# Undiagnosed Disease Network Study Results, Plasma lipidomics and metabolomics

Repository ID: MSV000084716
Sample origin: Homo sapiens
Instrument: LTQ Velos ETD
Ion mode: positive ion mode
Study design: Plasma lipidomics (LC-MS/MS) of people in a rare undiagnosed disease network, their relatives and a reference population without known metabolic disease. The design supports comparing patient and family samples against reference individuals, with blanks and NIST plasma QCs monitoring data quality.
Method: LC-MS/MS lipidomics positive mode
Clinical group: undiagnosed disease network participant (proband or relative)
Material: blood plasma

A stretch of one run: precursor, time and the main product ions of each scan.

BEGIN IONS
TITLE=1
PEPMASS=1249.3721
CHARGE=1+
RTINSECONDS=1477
123.991 8
207.066 10
223.064 8
237.079 100
238.079 17
239.075 10
345.664 7
515.810 7
524.249 7
647.239 7
787.603 7
1143.130 8
1185.738 7
1244.304 7
END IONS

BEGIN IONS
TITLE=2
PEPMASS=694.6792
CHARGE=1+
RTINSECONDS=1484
309.281 21
311.332 16
312.293 5
356.406 7
596.471 6
618.534 37
634.467 8
636.556 46
641.579 4
658.664 11
659.622 18
663.546 6
676.575 100
677.623 21
END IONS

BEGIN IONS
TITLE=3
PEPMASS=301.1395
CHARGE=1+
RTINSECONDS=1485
84.947 22
175.046 12
191.131 23
197.214 10
202.018 24
215.042 15
227.153 16
240.233 93
241.077 35
243.021 12
245.086 18
255.184 64
263.035 12
283.078 100
END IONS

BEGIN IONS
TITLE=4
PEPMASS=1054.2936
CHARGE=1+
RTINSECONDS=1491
147.065 31
149.045 56
207.032 28
221.084 100
225.042 40
281.051 94
282.051 30
299.060 37
341.017 64
342.018 32
355.069 100
356.070 44
359.027 29
415.035 28
END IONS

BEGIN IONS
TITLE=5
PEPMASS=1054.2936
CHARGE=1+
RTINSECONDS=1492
147.065 27
149.045 49
207.032 26
221.084 90
225.042 34
239.095 20
266.999 25
281.051 96
285.009 25
299.061 40
341.017 71
355.069 100
359.028 29
415.036 36
END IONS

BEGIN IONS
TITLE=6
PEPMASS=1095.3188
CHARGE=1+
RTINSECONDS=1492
506.424 23
779.679 28
786.510 27
787.765 40
813.713 86
909.934 25
963.785 86
976.685 20
1010.837 36
1074.852 37
1075.809 29
1076.752 100
1078.102 44
1086.282 27
END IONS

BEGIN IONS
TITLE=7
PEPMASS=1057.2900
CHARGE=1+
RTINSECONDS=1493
147.065 48
149.045 69
221.084 93
222.084 40
225.043 45
266.999 36
281.050 100
282.051 45
299.062 36
341.017 58
342.017 33
355.069 71
356.070 70
357.067 48
END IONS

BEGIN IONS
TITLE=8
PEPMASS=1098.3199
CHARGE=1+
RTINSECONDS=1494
667.363 14
815.577 13
837.581 53
838.704 36
866.669 100
1012.948 80
1039.706 69
1062.654 30
1066.819 13
1075.827 14
1077.842 27
1078.663 24
1079.361 15
1080.134 17
END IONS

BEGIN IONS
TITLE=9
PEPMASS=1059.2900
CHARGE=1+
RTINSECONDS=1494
149.045 80
221.084 100
222.085 44
223.081 44
225.043 47
281.051 85
282.051 57
283.048 59
341.017 42
342.018 42
343.015 56
355.069 48
356.070 61
357.067 69
END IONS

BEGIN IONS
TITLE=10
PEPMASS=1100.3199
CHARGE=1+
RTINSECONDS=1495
429.237 46
486.332 24
683.294 35
767.398 26
832.206 38
866.815 24
878.705 43
908.775 27
916.841 24
930.740 35
1014.681 50
1015.719 41
1041.760 33
1074.743 100
END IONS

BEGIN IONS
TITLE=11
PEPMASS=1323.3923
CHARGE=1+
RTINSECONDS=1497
149.044 2
163.061 4
207.032 2
207.068 9
221.085 2
223.064 7
224.063 2
225.044 2
237.079 100
238.079 18
239.076 10
281.052 3
311.097 5
312.098 2
END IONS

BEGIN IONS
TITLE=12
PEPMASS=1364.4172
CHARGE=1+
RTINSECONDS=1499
638.338 34
865.825 20
919.676 12
920.746 16
1228.674 14
1231.682 17
1289.442 6
1304.096 11
1319.986 11
1327.936 38
1328.859 11
1332.566 7
1346.790 100
END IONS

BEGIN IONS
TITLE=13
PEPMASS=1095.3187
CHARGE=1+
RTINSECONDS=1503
911.324 22
963.512 19
1008.987 19
1011.502 21
1019.781 19
1033.673 19
1038.460 22
1049.711 21
1057.315 14
1060.521 70
1066.374 14
1075.595 38
1077.833 80
1078.544 100
END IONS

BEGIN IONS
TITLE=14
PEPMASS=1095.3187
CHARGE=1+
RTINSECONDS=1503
101.081 52
157.043 64
361.297 58
467.522 59
580.621 61
594.389 56
619.584 66
779.254 63
1077.722 100
END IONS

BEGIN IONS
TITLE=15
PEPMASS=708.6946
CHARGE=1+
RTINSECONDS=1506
359.335 4
582.440 6
606.575 4
632.622 81
648.687 4
650.505 100
651.517 6
653.414 3
654.642 5
655.558 4
672.669 6
673.528 5
690.570 17
691.546 16
END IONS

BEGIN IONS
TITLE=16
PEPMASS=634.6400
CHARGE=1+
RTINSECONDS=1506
252.268 10
253.272 12
254.275 3
264.268 75
265.272 100
266.274 28
282.279 18
283.282 23
284.285 7
368.388 6
369.391 3
370.395 2
616.635 13
634.642 6
END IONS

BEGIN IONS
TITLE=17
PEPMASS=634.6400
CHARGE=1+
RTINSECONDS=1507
264.243 46
265.232 58
266.231 24
282.226 6
283.235 7
284.257 3
368.335 3
369.341 5
370.351 2
603.640 5
604.581 14
614.845 3
615.723 31
616.596 100
END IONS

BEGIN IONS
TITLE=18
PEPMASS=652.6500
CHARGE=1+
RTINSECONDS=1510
264.269 2
265.268 3
266.284 6
268.299 4
280.299 10
284.260 2
284.295 13
298.310 21
302.302 3
316.320 3
354.372 9
368.389 7
616.641 6
634.649 100
END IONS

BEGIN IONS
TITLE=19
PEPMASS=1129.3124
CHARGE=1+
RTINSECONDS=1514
147.065 30
149.045 64
207.032 37
221.084 100
225.042 44
266.999 30
281.051 88
285.009 26
299.061 39
341.017 79
342.018 30
355.069 78
356.070 29
359.028 31
END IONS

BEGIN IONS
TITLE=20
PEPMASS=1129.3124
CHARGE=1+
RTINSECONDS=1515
147.065 29
149.045 58
207.032 35
221.084 100
225.042 48
266.999 31
281.051 92
285.009 30
299.061 39
341.017 81
342.018 35
355.069 79
356.070 39
359.028 41
END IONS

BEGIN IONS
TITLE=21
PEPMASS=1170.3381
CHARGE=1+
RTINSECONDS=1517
797.849 52
913.063 50
929.366 40
958.748 48
1115.060 100
1152.084 61
1152.875 58
END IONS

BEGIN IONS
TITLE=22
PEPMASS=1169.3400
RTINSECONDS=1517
414.298 35
542.181 19
998.866 53
1032.084 41
1087.732 35
1111.811 40
1113.631 35
1121.706 79
1122.571 20
1125.201 55
1151.590 100
1152.635 28
END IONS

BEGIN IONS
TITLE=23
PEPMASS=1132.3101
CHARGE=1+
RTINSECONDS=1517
147.065 36
149.044 70
221.084 100
225.043 49
281.051 68
282.051 43
283.048 36
299.061 32
341.017 52
342.017 29
343.015 44
355.069 55
356.070 32
357.067 50
END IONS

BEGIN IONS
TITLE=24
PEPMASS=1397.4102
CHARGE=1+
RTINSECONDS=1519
149.044 4
163.062 3
207.031 4
207.068 11
221.085 3
223.063 9
237.079 100
238.080 13
281.052 5
311.098 4
799.723 3
852.159 3
853.900 3
1220.411 3
END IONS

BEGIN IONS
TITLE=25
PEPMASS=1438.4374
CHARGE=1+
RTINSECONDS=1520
713.544 26
787.777 75
1091.043 27
1205.224 100
1262.386 48
1296.304 32
1306.897 43
1350.139 31
1357.141 92
1364.313 69
1378.558 35
1380.007 29
1386.737 56
1421.991 94
END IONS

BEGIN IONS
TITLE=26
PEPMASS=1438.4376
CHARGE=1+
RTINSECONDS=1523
478.683 24
859.497 24
971.311 16
1102.781 11
1232.917 50
1239.367 28
1353.885 16
1372.123 25
1378.792 100
1380.288 46
1401.561 16
1402.630 38
1404.089 39
1420.758 19
END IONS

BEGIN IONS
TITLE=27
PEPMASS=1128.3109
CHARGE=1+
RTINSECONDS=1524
147.066 42
149.045 59
207.032 31
221.084 100
225.043 57
239.096 28
281.051 97
285.009 29
299.061 40
341.017 90
342.017 34
355.070 97
356.070 41
359.029 41
END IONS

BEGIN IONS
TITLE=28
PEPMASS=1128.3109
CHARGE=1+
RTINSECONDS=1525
147.066 30
149.045 46
207.032 27
221.084 100
225.042 45
239.094 22
266.999 29
281.051 85
299.061 45
341.017 95
355.069 96
359.028 41
400.984 26
415.035 26
END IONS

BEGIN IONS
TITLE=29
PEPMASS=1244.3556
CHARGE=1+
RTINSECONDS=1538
698.522 11
917.035 13
1101.454 20
1111.912 10
1184.658 24
1225.991 100
1227.134 31
END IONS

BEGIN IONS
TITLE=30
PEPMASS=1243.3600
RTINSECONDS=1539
574.465 8
765.474 2
948.646 5
980.973 4
1015.457 8
1024.974 11
1111.233 6
1185.154 15
1205.140 8
1209.013 14
1224.835 79
1225.870 100
1226.996 22
END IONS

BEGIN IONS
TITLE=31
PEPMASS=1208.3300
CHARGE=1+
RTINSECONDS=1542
133.169 87
171.213 88
174.143 91
221.086 100
289.163 84
313.839 93
396.220 86
587.745 85
655.769 88
889.984 84
907.780 95
953.090 88
END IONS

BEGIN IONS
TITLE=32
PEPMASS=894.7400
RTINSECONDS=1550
337.208 2
338.183 1
595.440 5
596.446 16
597.431 22
598.478 24
599.447 27
600.464 10
601.443 12
613.492 2
809.607 2
859.620 8
877.579 100
878.214 2
END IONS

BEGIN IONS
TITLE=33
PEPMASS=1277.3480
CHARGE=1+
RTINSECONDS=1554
147.065 30
149.045 71
207.032 32
221.084 96
225.043 54
266.998 25
281.050 100
282.050 24
285.009 31
299.062 52
341.017 74
342.018 30
355.069 62
359.027 40
END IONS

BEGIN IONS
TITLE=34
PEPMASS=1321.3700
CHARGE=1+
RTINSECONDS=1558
521.099 12
704.552 34
1105.745 42
1121.017 37
1150.575 27
1262.046 29
1278.059 100
1302.708 58
1304.471 38
END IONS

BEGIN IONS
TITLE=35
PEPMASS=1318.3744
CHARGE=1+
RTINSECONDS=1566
709.064 33
811.635 29
999.729 60
1174.497 27
1202.032 90
1233.281 36
1259.902 100
1261.838 94
1264.399 41
1265.463 27
1284.727 33
1300.868 90
1301.606 58
1310.054 78
END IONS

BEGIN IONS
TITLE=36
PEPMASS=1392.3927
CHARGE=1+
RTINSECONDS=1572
710.548 9
1000.396 17
1112.051 17
1113.062 21
1244.291 17
1261.891 21
1333.733 19
1375.221 100
1376.188 69
END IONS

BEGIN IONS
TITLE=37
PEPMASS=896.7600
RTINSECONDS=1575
338.173 1
596.411 3
597.455 11
598.421 24
599.436 31
600.419 21
601.421 19
602.447 2
603.509 1
860.705 1
861.614 7
878.745 22
879.612 100
END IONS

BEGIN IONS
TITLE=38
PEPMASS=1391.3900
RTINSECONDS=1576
953.460 21
1138.656 48
1261.493 74
1330.344 100
1344.834 23
1356.133 30
1373.838 33
END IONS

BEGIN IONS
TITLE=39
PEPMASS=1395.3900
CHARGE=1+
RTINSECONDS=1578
746.582 20
1111.768 25
1114.107 20
1190.351 14
1237.359 13
1263.797 17
1336.115 38
1346.239 8
1357.788 21
1376.955 56
1378.048 100
END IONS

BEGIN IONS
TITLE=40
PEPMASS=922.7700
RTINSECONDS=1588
287.255 3
337.307 5
338.299 4
599.559 35
600.536 82
601.514 65
602.504 5
603.586 4
623.538 10
624.515 25
625.511 22
887.793 8
904.764 30
905.738 100
END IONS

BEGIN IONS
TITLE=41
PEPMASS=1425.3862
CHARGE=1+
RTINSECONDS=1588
147.065 36
149.045 61
207.032 39
221.084 100
225.043 58
266.998 29
281.051 96
282.051 21
285.009 26
299.062 46
341.018 73
355.069 53
356.069 21
359.029 29
END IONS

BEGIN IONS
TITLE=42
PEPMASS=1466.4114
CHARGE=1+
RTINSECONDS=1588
1402.067 76
1406.850 30
1409.149 100
1448.936 38
END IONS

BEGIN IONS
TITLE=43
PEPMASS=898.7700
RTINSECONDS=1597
597.481 1
598.518 3
599.550 15
600.536 35
601.524 35
602.549 2
603.517 2
769.657 1
863.738 4
880.930 22
881.765 100
END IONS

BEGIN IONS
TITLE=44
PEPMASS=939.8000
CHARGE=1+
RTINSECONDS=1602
177.083 77
272.339 80
281.332 85
576.144 87
661.295 100
709.593 87
742.190 100
754.048 99
800.660 92
820.423 98
861.395 86
911.125 100
END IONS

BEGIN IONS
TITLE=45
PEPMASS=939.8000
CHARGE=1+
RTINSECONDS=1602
599.490 51
600.467 24
603.468 25
609.432 37
621.487 26
624.496 31
635.581 25
636.603 27
637.665 29
659.325 88
660.461 23
671.384 36
879.703 100
921.961 24
END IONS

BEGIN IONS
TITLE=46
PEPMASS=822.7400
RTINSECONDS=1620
522.470 18
523.457 51
524.463 99
525.449 100
547.502 21
548.468 68
549.444 80
550.442 9
551.447 10
575.513 14
576.485 54
577.490 71
605.535 7
805.663 17
END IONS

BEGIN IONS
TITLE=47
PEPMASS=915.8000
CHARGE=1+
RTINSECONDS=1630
576.572 13
589.586 10
611.592 100
612.486 20
621.478 13
633.511 16
634.570 11
635.615 64
636.562 11
645.573 65
646.500 14
647.417 14
855.889 25
897.754 14
END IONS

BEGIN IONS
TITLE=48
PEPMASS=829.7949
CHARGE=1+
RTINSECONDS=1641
95.085 5
128.090 4
135.117 4
209.232 5
225.221 11
272.295 6
397.296 4
446.996 4
458.739 4
523.471 51
570.547 100
692.103 4
722.150 4
750.970 4
END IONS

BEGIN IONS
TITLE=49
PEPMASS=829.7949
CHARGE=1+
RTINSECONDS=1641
523.559 46
524.440 25
525.442 2
570.649 100
571.320 63
572.243 6
812.675 5
813.662 4
END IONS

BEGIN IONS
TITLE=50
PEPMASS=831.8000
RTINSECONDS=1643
523.508 13
524.496 35
525.474 33
549.445 1
569.635 1
570.573 23
571.586 86
572.540 100
575.507 1
603.656 1
814.745 9
END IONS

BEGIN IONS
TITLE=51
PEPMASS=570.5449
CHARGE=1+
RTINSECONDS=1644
121.050 6
123.065 7
125.059 4
135.072 11
137.072 6
149.019 9
151.111 4
158.161 4
207.236 5
225.198 49
254.308 24
272.323 100
299.301 20
496.529 10
END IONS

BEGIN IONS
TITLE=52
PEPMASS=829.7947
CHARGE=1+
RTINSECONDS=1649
95.085 6
109.101 5
111.116 2
121.101 2
123.117 3
135.117 2
137.133 2
225.221 11
254.285 2
272.296 7
299.257 2
523.471 45
524.474 1
570.546 100
END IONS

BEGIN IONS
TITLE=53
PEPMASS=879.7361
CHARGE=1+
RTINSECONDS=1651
575.521 3
577.551 4
578.555 2
579.493 3
580.535 2
597.499 30
599.511 28
601.528 4
604.564 3
605.624 2
623.512 39
624.481 2
861.736 2
879.728 100
END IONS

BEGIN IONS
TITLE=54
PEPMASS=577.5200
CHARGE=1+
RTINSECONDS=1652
135.045 11
149.081 10
163.126 8
239.197 36
247.259 16
263.220 13
264.267 12
265.285 63
313.289 19
319.299 14
320.293 20
321.303 14
503.485 8
577.524 100
END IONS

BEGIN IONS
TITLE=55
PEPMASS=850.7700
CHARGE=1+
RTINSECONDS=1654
549.380 4
550.413 9
551.436 30
552.453 68
553.419 72
575.432 23
576.441 85
577.410 100
578.426 5
579.415 6
604.552 3
605.528 4
815.657 4
833.592 12
END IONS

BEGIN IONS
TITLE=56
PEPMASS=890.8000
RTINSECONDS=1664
589.490 25
590.492 72
591.499 90
592.488 71
593.485 77
601.535 24
602.489 86
603.473 92
604.495 13
605.485 13
616.485 12
617.492 20
855.793 14
873.692 100
END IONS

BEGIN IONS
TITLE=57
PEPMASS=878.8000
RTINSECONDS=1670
95.085 4
109.101 4
135.117 2
239.237 3
240.240 2
247.242 3
265.252 9
266.256 8
577.519 26
578.522 91
579.525 100
603.535 11
604.538 46
605.541 58
END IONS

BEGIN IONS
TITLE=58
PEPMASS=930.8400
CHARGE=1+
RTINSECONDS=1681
601.553 28
604.583 9
605.578 13
606.596 18
607.576 13
628.573 25
629.557 29
630.598 30
631.588 38
632.553 13
633.570 25
895.812 12
912.861 28
913.809 100
END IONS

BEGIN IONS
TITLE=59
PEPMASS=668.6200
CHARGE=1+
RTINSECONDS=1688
192.184 1
203.764 1
219.131 1
243.020 1
260.214 1
261.291 1
300.338 2
369.338 37
370.334 100
371.294 60
651.408 8
END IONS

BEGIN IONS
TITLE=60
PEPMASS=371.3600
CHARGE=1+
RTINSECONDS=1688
135.041 45
147.009 53
161.088 43
204.175 42
216.209 56
230.215 44
243.253 43
244.201 100
245.245 48
258.242 62
259.210 57
260.236 73
274.287 58
288.274 51
END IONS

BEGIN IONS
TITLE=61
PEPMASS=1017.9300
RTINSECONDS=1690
243.171 2
257.187 2
259.211 2
287.198 2
367.299 2
369.279 100
493.425 6
565.452 7
647.530 25
649.541 53
661.560 2
729.599 4
735.712 2
737.562 3
END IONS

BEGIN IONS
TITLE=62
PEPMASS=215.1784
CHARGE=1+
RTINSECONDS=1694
93.001 10
105.042 32
107.087 21
119.046 60
121.100 36
123.079 13
131.032 9
132.998 82
135.096 23
145.014 58
147.083 14
159.060 100
173.067 35
187.060 66
END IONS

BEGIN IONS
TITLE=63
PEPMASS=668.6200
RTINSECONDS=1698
161.119 2
243.266 3
273.273 2
283.297 2
326.699 4
368.228 3
369.401 59
370.271 100
371.359 65
371.970 2
415.984 2
608.717 3
650.523 9
651.495 8
END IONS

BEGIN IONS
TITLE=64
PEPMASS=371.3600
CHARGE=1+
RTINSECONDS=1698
135.041 55
135.992 52
147.059 52
149.034 53
162.076 80
234.180 54
244.182 100
245.195 65
258.200 56
259.238 69
260.229 58
274.225 53
288.271 55
289.228 54
END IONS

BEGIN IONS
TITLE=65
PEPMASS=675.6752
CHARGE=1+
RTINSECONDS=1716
108.969 7
161.132 8
162.135 6
175.148 10
305.244 70
306.248 100
307.252 41
322.684 6
352.410 6
369.341 11
370.353 20
371.359 16
379.741 7
507.296 6
END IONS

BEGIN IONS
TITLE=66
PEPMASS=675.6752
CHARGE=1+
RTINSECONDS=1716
165.206 2
183.951 1
234.202 1
305.248 66
306.250 100
307.244 50
369.389 26
370.373 4
371.457 3
619.290 3
634.582 1
657.727 3
658.602 5
667.306 1
END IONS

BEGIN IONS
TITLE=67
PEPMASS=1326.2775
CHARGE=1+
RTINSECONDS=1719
1079.558 63
1266.872 100
1267.887 92
1268.815 25
1283.046 92
1292.037 59
1308.963 44
END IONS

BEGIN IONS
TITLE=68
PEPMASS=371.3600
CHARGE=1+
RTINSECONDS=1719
161.053 41
162.067 44
190.157 36
204.151 44
216.155 47
230.184 39
243.182 41
244.210 100
245.213 36
258.202 63
259.218 40
260.320 61
274.253 46
288.276 43
END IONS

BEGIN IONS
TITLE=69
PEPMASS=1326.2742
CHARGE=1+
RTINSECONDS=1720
1043.333 43
1194.063 53
1266.388 46
1270.913 31
1277.794 35
1278.974 65
1296.012 100
1300.898 38
END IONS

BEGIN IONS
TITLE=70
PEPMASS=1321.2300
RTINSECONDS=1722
987.640 41
1039.628 59
1067.850 87
1127.628 28
1153.803 23
1230.816 47
1260.756 52
1271.593 63
1284.139 27
1284.963 72
1291.682 28
1303.075 100
1303.883 37
1312.564 87
END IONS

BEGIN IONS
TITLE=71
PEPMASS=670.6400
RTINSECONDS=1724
98.030 6
277.115 6
303.229 100
318.841 7
331.162 6
345.720 6
402.867 9
442.853 8
465.056 6
468.512 7
470.947 5
571.222 8
595.007 8
650.908 7
END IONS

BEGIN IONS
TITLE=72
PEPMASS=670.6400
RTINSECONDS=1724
149.160 1
303.182 100
371.448 3
625.580 2
652.620 3
END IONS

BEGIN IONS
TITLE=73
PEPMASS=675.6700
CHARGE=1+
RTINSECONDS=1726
147.117 9
148.120 6
161.131 9
162.135 5
182.953 5
244.889 5
283.088 5
305.245 81
306.248 100
307.250 30
369.348 11
370.355 28
371.358 19
559.291 6
END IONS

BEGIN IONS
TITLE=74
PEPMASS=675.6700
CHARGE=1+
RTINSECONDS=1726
305.198 80
306.201 100
307.190 39
308.066 1
369.339 9
370.258 6
371.418 2
619.313 2
658.684 1
END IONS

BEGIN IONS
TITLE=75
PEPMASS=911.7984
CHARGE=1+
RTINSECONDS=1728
599.488 7
600.443 1
601.514 2
605.528 7
607.543 4
608.537 1
627.510 61
628.496 6
629.506 30
630.483 3
633.545 1
655.552 9
656.559 1
911.808 100
END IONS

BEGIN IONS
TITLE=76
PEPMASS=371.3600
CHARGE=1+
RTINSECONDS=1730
134.998 56
148.046 55
149.118 61
162.037 82
163.088 61
190.141 68
204.123 61
234.142 59
244.141 100
245.194 73
258.236 88
259.153 68
261.191 58
289.198 66
END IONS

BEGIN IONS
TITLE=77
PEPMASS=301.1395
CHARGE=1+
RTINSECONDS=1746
161.111 15
171.084 22
173.225 45
187.034 14
189.051 48
191.221 17
213.997 21
222.916 21
240.280 100
242.054 12
243.278 22
245.150 61
273.312 37
284.096 74
END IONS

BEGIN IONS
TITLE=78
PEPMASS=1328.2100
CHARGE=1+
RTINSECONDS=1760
675.524 100
676.712 2
838.383 2
1096.246 2
1239.153 4
1255.979 2
1262.723 5
1266.233 3
1281.339 4
1290.074 2
1296.935 2
1309.094 5
1309.886 5
1310.841 9
END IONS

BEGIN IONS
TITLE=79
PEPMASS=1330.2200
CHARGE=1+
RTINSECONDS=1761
675.508 35
676.585 60
677.576 100
1240.942 19
1264.475 17
1270.282 17
1271.425 22
1272.108 11
1273.096 12
1284.909 11
1286.024 16
1311.955 31
1312.819 44
1314.135 14
END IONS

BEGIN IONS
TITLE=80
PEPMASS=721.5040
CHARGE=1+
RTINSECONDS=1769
351.269 44
353.253 35
397.233 29
469.228 34
594.450 32
595.436 47
597.487 60
636.281 50
637.118 18
661.515 35
662.847 20
663.598 38
685.675 37
703.646 100
END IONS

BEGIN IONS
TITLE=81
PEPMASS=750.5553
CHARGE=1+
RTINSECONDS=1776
364.194 4
390.373 6
607.357 16
625.947 6
626.616 16
650.318 4
662.517 9
663.363 100
690.963 6
692.325 10
693.310 4
707.418 4
715.715 4
732.466 12
END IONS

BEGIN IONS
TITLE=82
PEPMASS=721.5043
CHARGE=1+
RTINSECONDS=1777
122.146 62
146.983 57
184.073 100
229.058 48
270.789 48
321.901 47
340.683 52
391.728 59
452.857 50
674.945 51
END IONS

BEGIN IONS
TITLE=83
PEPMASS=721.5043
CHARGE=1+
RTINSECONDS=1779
352.287 57
353.256 100
564.935 34
578.005 36
595.375 38
597.553 74
636.112 59
660.596 47
661.875 54
663.465 41
685.481 29
702.724 43
703.635 40
704.958 49
END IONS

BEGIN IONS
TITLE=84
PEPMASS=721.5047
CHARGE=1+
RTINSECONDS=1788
352.245 35
353.375 53
397.426 25
489.265 21
581.372 18
595.378 21
597.601 67
606.229 27
636.465 59
661.350 52
663.648 29
702.709 37
703.591 100
704.522 75
END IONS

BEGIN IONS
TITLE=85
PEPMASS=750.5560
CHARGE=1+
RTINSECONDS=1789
303.217 3
361.291 8
369.308 4
606.756 4
607.519 12
626.516 23
634.964 4
663.327 100
668.714 5
692.556 14
707.517 3
714.627 4
715.537 5
732.645 8
END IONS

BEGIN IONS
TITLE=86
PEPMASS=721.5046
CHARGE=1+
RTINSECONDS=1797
351.320 29
352.204 32
353.313 49
397.355 60
595.306 62
597.465 87
604.486 26
636.411 100
660.944 37
661.735 25
663.474 43
702.568 28
703.441 81
704.486 58
END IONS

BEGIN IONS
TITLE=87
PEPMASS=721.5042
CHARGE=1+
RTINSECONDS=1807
351.100 33
352.125 34
353.204 35
397.121 49
471.251 38
475.266 38
595.200 73
597.547 80
636.346 100
658.354 56
661.477 78
685.443 38
703.509 94
704.433 88
END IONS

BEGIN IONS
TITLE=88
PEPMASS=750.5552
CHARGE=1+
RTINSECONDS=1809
364.416 6
370.451 4
607.381 7
626.617 15
634.233 4
663.442 100
665.080 8
665.936 3
690.609 7
691.507 8
692.638 12
714.531 5
731.862 4
733.056 12
END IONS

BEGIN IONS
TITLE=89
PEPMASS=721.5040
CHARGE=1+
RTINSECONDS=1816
184.089 40
397.234 81
595.233 87
597.471 83
636.120 98
639.445 58
661.733 65
662.854 100
663.662 75
677.490 53
702.700 74
703.596 91
704.510 88
705.615 41
END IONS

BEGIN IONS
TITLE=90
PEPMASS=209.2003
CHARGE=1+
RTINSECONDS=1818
69.085 1
100.114 12
110.066 2
111.102 2
139.069 22
148.911 100
152.128 4
153.157 7
166.992 34
168.085 4
182.213 36
190.904 64
192.139 6
206.154 1
END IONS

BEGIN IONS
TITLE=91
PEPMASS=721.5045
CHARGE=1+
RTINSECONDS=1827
397.194 77
595.350 52
597.324 55
636.283 100
637.202 33
641.517 28
661.295 59
663.355 41
683.356 33
685.700 28
693.120 24
702.881 83
703.553 70
704.558 43
END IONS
